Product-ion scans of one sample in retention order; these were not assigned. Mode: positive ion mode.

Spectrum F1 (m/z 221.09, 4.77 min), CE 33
157.04   6%; 162.13   5%; 174.94   8%; 177.29   7%; 178.03   7%; 179.02   7%; 182.04   6%; 184.93   8%; 187.94   7%; 189.01   8%; 192.14   6%; 193.06   10%; 202.07   20%; 203.06   100%; 204.01   21%; 205.33   14%; 206.28   11%; 221.05   6%

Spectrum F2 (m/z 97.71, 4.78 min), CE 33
54.83   2%; 68.82   4%; 69.99   1%; 97.96   100%

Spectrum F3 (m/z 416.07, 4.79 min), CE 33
119.06   11%; 159.17   8%; 173.21   5%; 201.08   62%; 203.24   15%; 219.16   53%; 381.14   17%; 397.54   18%; 398.22   100%

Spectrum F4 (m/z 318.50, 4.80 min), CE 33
256.38   100%; 257.38   15%; 300.34   10%

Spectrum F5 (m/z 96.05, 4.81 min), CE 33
94.97   51%; 95.95   100%

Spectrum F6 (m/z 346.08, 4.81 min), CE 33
155.14   5%; 173.06   18%; 195.05   14%; 213.02   100%; 235.18   4%; 275.28   54%; 293.09   63%; 310.21   3%; 311.14   39%

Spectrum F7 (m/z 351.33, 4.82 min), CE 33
195.05   4%; 235.12   30%; 236.21   4%; 253.22   15%; 281.26   46%; 282.25   5%; 315.27   8%; 333.32   100%; 334.36   16%

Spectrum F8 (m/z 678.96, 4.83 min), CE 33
235.14   3%; 315.26   7%; 333.30   13%; 351.32   100%; 514.46   4%; 515.49   5%; 516.45   3%; 563.29   6%; 643.58   6%; 659.51   4%; 660.73   4%; 661.51   11%

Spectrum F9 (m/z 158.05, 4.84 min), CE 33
101.97   80%; 116.06   4%; 158.11   100%

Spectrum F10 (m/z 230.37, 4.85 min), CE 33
212.20   100%; 213.22   19%

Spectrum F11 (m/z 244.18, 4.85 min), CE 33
226.19   100%

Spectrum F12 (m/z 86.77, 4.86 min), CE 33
68.92   1%; 86.92   100%

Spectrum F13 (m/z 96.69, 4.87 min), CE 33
95.90   100%; 96.87   47%

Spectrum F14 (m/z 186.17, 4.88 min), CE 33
56.86   75%; 70.80   100%; 84.85   70%; 98.87   7%; 109.92   4%; 112.78   6%; 167.14   7%; 168.73   8%

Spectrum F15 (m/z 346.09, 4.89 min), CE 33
155.05   29%; 172.99   100%; 195.13   5%; 212.91   39%; 275.33   41%; 293.16   58%; 310.45   12%; 311.17   39%; 328.18   6%

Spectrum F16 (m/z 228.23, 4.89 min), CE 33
94.96   4%; 109.03   4%; 151.10   4%; 158.92   6%; 175.08   55%; 193.18   100%; 210.19   38%; 211.17   82%

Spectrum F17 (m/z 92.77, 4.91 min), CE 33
60.98   1%; 73.96   1%; 92.99   100%

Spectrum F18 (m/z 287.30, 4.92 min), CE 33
87.94   6%; 102.03   6%; 105.95   10%; 213.13   3%; 229.32   4%; 244.32   6%; 268.45   5%; 269.22   25%; 270.28   100%

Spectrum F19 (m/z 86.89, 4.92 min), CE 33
68.93   1%; 86.91   100%

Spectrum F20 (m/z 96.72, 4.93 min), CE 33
95.89   100%; 96.97   57%

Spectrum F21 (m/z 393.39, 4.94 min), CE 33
361.33   100%; 362.40   19%

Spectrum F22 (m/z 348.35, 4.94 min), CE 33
155.06   6%; 173.03   22%; 195.22   15%; 212.93   100%; 295.15   25%; 312.25   3%; 312.98   15%

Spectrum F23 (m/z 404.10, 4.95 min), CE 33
387.17   100%

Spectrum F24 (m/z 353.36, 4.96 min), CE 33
235.06   39%; 236.20   5%; 253.15   9%; 317.28   9%; 324.20   12%; 325.26   74%; 326.19   20%; 335.31   100%; 336.40   21%

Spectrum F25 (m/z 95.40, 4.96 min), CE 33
93.80   100%

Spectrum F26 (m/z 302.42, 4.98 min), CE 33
87.89   3%; 102.03   7%; 105.93   10%; 258.41   6%; 284.40   100%; 285.38   20%

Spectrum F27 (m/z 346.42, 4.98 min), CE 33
284.36   100%; 285.34   17%; 328.39   10%

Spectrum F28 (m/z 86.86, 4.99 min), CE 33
68.97   1%; 86.87   100%

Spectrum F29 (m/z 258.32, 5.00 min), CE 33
240.30   100%; 241.40   19%

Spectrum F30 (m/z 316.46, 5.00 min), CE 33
105.97   100%; 106.90   3%; 256.54   3%; 280.38   13%; 281.41   4%; 298.28   68%; 299.24   16%

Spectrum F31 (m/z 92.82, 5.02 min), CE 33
60.84   4%; 63.97   1%; 92.95   100%

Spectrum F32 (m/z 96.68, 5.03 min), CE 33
69.04   2%; 97.02   100%

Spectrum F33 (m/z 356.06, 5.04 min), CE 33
197.13   11%; 198.05   17%; 199.07   15%; 241.11   9%; 255.22   100%; 256.26   18%; 263.33   13%; 299.19   20%; 309.26   15%; 310.32   12%; 311.27   14%; 323.18   17%; 325.36   9%; 327.42   8%; 336.49   31%; 337.30   97%; 338.17   42%; 339.36   30%

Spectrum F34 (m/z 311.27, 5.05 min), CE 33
237.16   25%; 255.11   45%; 293.21   100%

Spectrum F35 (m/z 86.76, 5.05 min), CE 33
85.82   62%; 86.90   100%

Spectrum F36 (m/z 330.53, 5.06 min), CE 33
102.05   4%; 106.01   6%; 276.23   4%; 286.35   6%; 294.29   10%; 312.38   100%; 313.33   25%

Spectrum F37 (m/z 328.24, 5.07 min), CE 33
257.30   6%; 275.22   88%; 293.11   100%; 310.20   3%

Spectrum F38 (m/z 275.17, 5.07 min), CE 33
118.90   11%; 123.01   7%; 133.08   11%; 135.08   8%; 137.14   10%; 146.98   7%; 159.00   9%; 173.17   19%; 175.14   8%; 183.03   10%; 187.07   7%; 199.21   10%; 201.19   11%; 213.15   14%; 215.15   6%; 217.04   8%; 239.21   36%; 257.26   100%

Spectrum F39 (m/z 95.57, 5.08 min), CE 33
95.01   47%; 95.88   100%

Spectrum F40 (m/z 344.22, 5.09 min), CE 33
309.24   7%; 327.11   100%

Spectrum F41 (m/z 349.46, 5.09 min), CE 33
200.11   5%; 209.20   5%; 214.03   8%; 275.27   4%; 281.43   4%; 287.33   13%; 293.37   5%; 300.86   6%; 302.82   6%; 304.05   5%; 305.28   4%; 316.29   4%; 317.43   15%; 318.24   38%; 330.22   30%; 331.20   100%; 332.26   19%; 333.37   5%

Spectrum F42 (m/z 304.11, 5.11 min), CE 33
161.11   5%; 163.05   9%; 175.04   6%; 177.11   6%; 181.05   5%; 199.16   8%; 203.30   5%; 205.13   5%; 227.23   12%; 229.28   7%; 243.02   10%; 245.24   10%; 247.22   8%; 257.30   17%; 267.20   19%; 285.22   100%; 286.28   28%; 286.95   33%

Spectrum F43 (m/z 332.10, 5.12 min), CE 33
149.11   11%; 314.92   100%

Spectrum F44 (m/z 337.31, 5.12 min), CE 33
137.08   9%; 145.07   6%; 255.61   6%; 260.34   9%; 267.90   10%; 272.42   12%; 274.28   8%; 277.33   13%; 291.09   7%; 292.12   7%; 301.23   14%; 304.24   12%; 305.14   22%; 306.47   8%; 318.11   44%; 319.17   100%; 320.29   7%; 323.06   11%

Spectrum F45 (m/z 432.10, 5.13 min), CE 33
415.12   100%

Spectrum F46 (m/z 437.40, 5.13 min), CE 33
243.08   4%; 303.20   100%; 304.24   15%; 377.21   4%; 407.38   11%; 418.56   4%; 419.24   8%

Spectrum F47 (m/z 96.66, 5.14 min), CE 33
95.89   100%; 96.96   32%

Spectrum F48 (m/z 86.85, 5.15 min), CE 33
68.94   1%; 86.80   100%

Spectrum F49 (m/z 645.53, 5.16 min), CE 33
381.30   3%; 483.34   100%; 484.38   19%

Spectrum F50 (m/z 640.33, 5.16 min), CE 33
253.15   7%; 341.03   12%; 354.92   8%; 442.38   14%; 443.06   100%; 478.42   3%

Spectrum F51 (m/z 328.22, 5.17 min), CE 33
137.01   3%; 155.07   17%; 170.97   6%; 172.99   19%; 235.17   9%; 239.13   16%; 257.29   15%; 275.18   100%; 293.20   34%; 310.22   5%

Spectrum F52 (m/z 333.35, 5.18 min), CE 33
194.98   100%; 196.03   9%; 209.07   8%; 297.11   7%; 314.32   7%; 315.17   30%; 316.34   7%

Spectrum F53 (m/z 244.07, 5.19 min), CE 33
151.10   4%; 153.04   14%; 191.02   100%; 208.00   9%; 209.14   7%; 225.26   11%; 226.07   22%; 227.15   5%

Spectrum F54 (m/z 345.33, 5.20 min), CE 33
176.17   3%; 219.16   4%; 247.23   19%; 281.14   3%; 287.37   6%; 298.63   6%; 309.38   16%; 310.27   5%; 313.13   6%; 326.50   21%; 327.29   100%; 328.35   18%

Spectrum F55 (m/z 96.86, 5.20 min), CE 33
95.86   100%; 97.05   38%

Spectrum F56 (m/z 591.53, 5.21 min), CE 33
177.15   3%; 205.31   18%; 247.33   6%; 250.34   4%; 256.52   4%; 289.23   6%; 421.16   4%; 422.52   4%; 428.49   100%; 429.58   76%; 430.77   3%; 453.26   4%; 454.79   7%; 505.44   4%; 507.33   4%; 545.41   3%; 563.43   5%; 573.51   4%

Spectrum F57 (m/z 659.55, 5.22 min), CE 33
395.33   6%; 497.37   100%; 498.35   25%

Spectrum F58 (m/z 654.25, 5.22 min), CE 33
253.02   10%; 354.80   19%; 456.27   8%; 457.01   100%; 492.23   5%

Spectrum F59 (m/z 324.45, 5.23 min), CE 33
99.94   31%; 113.14   7%; 220.19   6%; 221.15   14%; 239.24   5%; 244.19   8%; 250.29   5%; 258.26   6%; 261.31   6%; 262.40   8%; 280.31   10%; 286.34   8%; 287.34   22%; 288.36   23%; 304.41   5%; 305.60   43%; 306.40   100%; 307.44   12%

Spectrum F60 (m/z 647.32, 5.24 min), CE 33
323.64   20%; 324.42   100%; 325.40   3%

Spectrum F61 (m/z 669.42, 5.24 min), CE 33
344.65   4%; 345.60   31%; 346.33   100%; 347.42   3%

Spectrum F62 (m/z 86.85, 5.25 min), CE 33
55.02   1%; 68.91   1%; 86.84   100%

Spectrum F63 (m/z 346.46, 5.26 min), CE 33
163.17   4%; 219.02   6%; 222.00   5%; 261.31   24%; 262.25   6%; 277.26   3%; 283.25   11%; 285.41   5%; 289.21   6%; 296.06   5%; 299.25   5%; 300.76   4%; 303.24   20%; 310.49   7%; 311.17   4%; 327.39   100%; 328.48   42%; 329.26   34%

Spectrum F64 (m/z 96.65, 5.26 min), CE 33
95.85   100%; 96.93   34%

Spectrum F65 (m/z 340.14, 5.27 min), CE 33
177.18   6%; 195.20   4%; 203.18   11%; 221.24   3%; 229.27   5%; 243.30   16%; 261.12   39%; 269.28   13%; 287.19   68%; 304.44   20%; 305.39   9%; 312.09   4%; 322.12   100%

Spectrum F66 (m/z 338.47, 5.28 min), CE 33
134.95   3%; 149.19   5%; 163.08   4%; 177.09   4%; 198.05   5%; 205.25   3%; 212.26   6%; 226.15   6%; 240.35   6%; 254.21   7%; 268.36   6%; 282.40   6%; 301.38   10%; 303.38   71%; 304.42   10%; 319.21   8%; 321.27   100%; 322.36   13%

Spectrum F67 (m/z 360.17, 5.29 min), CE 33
163.12   17%; 342.07   12%; 343.02   100%

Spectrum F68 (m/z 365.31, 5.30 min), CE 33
243.18   100%; 244.15   13%

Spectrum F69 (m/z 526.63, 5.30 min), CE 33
270.40   100%; 271.36   13%; 283.28   86%; 284.22   13%; 288.37   4%

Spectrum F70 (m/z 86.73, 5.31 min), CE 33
85.98   9%; 86.92   100%

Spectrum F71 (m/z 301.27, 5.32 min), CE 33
171.11   7%; 245.01   100%; 246.22   11%; 283.15   4%

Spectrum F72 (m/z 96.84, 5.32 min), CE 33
54.77   1%; 66.93   1%; 68.96   2%; 96.89   100%

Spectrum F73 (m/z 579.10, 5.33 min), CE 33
301.21   100%

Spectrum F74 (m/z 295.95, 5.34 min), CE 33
136.93   5%; 227.00   30%; 233.00   21%; 241.26   4%; 250.73   11%; 253.27   5%; 259.35   5%; 263.18   10%; 277.27   100%; 278.26   11%

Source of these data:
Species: Nicotiana tabacum
This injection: material: leaf; method: LC-MS positive ion mode, Thermo LTQ; strain: White Burley
Title: M-CMV infected Nicotiana tabacum
Accession: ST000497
